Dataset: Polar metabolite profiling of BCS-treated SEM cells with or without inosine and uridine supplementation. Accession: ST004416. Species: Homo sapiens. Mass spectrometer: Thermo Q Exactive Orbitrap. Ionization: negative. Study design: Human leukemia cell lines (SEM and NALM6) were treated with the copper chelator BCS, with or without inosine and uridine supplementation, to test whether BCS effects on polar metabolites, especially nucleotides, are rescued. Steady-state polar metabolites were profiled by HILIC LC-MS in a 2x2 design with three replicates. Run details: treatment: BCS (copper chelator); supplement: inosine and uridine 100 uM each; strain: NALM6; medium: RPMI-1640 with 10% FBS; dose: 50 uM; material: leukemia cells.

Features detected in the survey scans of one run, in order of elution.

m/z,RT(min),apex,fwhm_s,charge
370.991,16.27,3.7e4,17,-
256.976,16.27,2.6e4,12,-
394.930,16.27,2.5e4,17,-
253.002,16.29,3.8e4,81,-
176.934,16.29,2.6e4,35,-
328.925,16.31,1.6e5,140,1
442.962,16.31,6.2e4,89,-
289.029,16.31,2.6e4,42,-
369.988,16.33,2.0e5,18,-
394.944,16.33,4.8e4,21,-
94.984,16.33,3.3e4,41,-
242.961,16.33,2.6e4,11,-
185.970,16.33,2.6e4,6,-
216.052,16.33,2.5e4,36,-
138.972,16.33,2.5e4,18,-
127.005,16.35,4.2e5,12,-
222.983,16.37,3.6e4,42,-
165.032,16.37,2.6e4,16,-
89.024,16.39,7.3e5,12,-
112.989,16.39,1.7e5,35,-
396.969,16.39,1.3e5,11,-
310.902,16.39,5.8e4,57,-
135.046,16.39,2.6e4,54,-
406.902,16.41,1.8e5,99,-
370.944,16.41,2.7e4,12,-
174.938,16.43,3.0e4,30,-
153.993,16.43,2.7e4,14,-
218.945,16.43,2.5e4,34,-
425.971,16.45,3.8e5,19,1
172.831,16.45,2.7e4,35,-
401.960,16.47,1.2e6,18,1
158.977,16.47,3.6e5,19,1
156.956,16.47,4.3e4,142,-
259.977,16.47,2.8e4,84,-
383.968,16.47,2.6e4,8,-
127.005,16.51,4.7e5,25,-
134.962,16.51,3.6e4,107,-
388.892,16.51,2.8e4,37,-
250.948,16.53,1.2e5,132,-
283.961,16.53,6.7e4,43,-
